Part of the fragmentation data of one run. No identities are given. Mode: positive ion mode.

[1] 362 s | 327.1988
107.0480 58
167.0837 31
171.0120 69
179.0846 59
185.0236 47
195.0762 41
195.0927 30
223.0834 100
308.2939 32
327.2006 31

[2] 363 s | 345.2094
98.0218 33
167.9929 100
180.0970 17
187.1115 37
223.1116 26
229.1024 18
262.0826 48
263.0927 20
265.1572 63
266.1634 27

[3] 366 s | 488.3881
257.1938 26
365.1454 80
366.1450 23
383.1590 89
401.1699 69
402.1590 20
419.1715 100
420.1829 25
437.1874 49
488.3874 66

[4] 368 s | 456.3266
114.1291 4
187.1098 4
265.1593 100
266.1622 22
343.2053 61
344.2099 20
374.1856 5
376.2090 12
377.2066 6
456.3255 6

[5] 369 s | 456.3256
107.0498 8
119.0513 8
136.0220 6
265.1591 100
266.1625 18
343.2053 70
344.2104 25
374.1848 6
376.2079 22
409.3194 7

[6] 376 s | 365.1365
117.0697 30
133.0649 20
137.0602 18
185.0309 27
204.0933 21
219.1181 22
229.1064 20
231.1198 17
363.1924 26
365.1320 100

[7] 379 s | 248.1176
123.0124 12
156.0911 14
157.0166 12
159.0315 14
166.9995 31
183.1157 18
185.0139 100
203.0189 46
207.1180 14
221.0356 44

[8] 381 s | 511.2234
117.0578 6
233.1936 9
250.0550 9
283.0352 66
284.0413 22
365.1140 19
429.1443 64
430.1490 15
431.1468 8
511.2222 100

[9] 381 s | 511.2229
118.0778 3
250.0594 7
283.0360 55
284.0428 9
365.1140 14
366.1144 6
429.1451 70
430.1514 15
431.1432 8
511.2227 100

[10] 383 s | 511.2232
244.1214 5
250.0545 6
283.0356 79
284.0403 20
285.0357 5
365.1119 7
429.1463 83
430.1538 24
431.1442 15
511.2220 100

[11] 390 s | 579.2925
115.0545 3
129.0587 2
194.0117 8
244.1128 3
301.1405 100
302.1483 14
308.2969 4
327.2325 11
414.3015 4
415.3088 3

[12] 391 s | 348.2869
119.0502 21
147.1160 23
172.9439 19
222.1824 36
228.0938 22
231.1129 37
266.1497 18
346.3451 18
346.3757 19
348.2889 100

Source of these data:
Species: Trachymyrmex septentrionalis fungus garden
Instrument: maXis
This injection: latitude and longitude as deposited: 35.88 N, 78.76 W; extract: dichloromethane-methanol 2:1; material: fungus garden; method: reverse phase C18, ESI positive, maXis Q-TOF
Study: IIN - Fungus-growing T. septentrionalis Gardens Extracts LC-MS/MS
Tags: Trachymyrmex septentrionalis, Fungus-growing ants
